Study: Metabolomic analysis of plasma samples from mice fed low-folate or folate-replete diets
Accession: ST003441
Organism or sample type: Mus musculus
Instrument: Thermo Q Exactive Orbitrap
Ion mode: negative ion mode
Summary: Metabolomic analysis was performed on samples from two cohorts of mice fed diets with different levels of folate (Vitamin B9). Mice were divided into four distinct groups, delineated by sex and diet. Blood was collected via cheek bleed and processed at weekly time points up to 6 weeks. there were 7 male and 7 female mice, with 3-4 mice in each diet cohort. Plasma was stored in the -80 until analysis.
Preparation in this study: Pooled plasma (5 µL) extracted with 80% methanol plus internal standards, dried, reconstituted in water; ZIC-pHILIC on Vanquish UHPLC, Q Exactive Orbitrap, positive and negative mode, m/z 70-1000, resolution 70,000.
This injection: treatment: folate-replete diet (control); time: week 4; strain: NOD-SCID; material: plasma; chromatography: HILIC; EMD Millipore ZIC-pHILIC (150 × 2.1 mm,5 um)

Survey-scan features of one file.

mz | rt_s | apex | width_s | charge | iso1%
308.033 | 561 | 1.1e5 | 8 | - | -
438.116 | 561 | 9.9e4 | 8 | - | -
434.125 | 561 | 9.9e4 | 8 | - | -
377.087 | 561 | 8.7e4 | 24 | - | -
482.093 | 561 | 8.3e4 | 6 | - | -
607.107 | 561 | 6.8e4 | 8 | - | -
454.093 | 561 | 6.8e4 | 6 | - | -
124.988 | 561 | 6.1e4 | 14 | - | -
259.013 | 561 | 5.1e4 | 30 | - | -
155.072 | 561 | 4.4e4 | 54 | - | -
909.605 | 561 | 4.3e4 | 21 | - | -
173.010 | 563 | 4.4e5 | 19 | - | -
273.000 | 563 | 2.3e5 | 22 | - | -
439.056 | 563 | 2.2e5 | 6 | - | -
319.079 | 563 | 1.6e5 | 10 | - | -
417.061 | 563 | 1.1e5 | 7 | - | -
227.794 | 563 | 1.0e5 | 71 | - | -
270.077 | 563 | 9.4e4 | 10 | - | -
182.965 | 563 | 9.2e4 | 191 | - | -
127.006 | 563 | 7.8e4 | 8 | - | -
564.999 | 563 | 7.1e4 | 7 | - | -
210.983 | 563 | 6.7e4 | 16 | - | -
201.020 | 563 | 5.7e4 | 9 | - | -
433.976 | 563 | 4.9e4 | 19 | - | -
849.611 | 563 | 4.3e4 | 184 | - | -
190.036 | 563 | 4.3e4 | 18 | - | -
123.971 | 564 | 2.8e5 | 19 | - | -
486.023 | 564 | 2.4e5 | 17 | 1 | 21
543.017 | 564 | 1.6e5 | 19 | - | -
396.007 | 564 | 1.5e5 | 19 | - | -
205.160 | 564 | 5.9e4 | 35 | - | -
144.112 | 564 | 5.0e4 | 10 | - | -
231.088 | 564 | 4.6e4 | 21 | - | -
371.067 | 564 | 4.1e4 | 9 | - | -
299.026 | 564 | 3.4e4 | 21 | - | -
124.011 | 565 | 4.5e5 | 20 | - | -
127.898 | 565 | 3.0e5 | 71 | - | -
124.043 | 565 | 2.8e5 | 6 | - | -
208.986 | 565 | 1.9e5 | 21 | - | -
411.984 | 565 | 8.7e4 | 16 | - | -
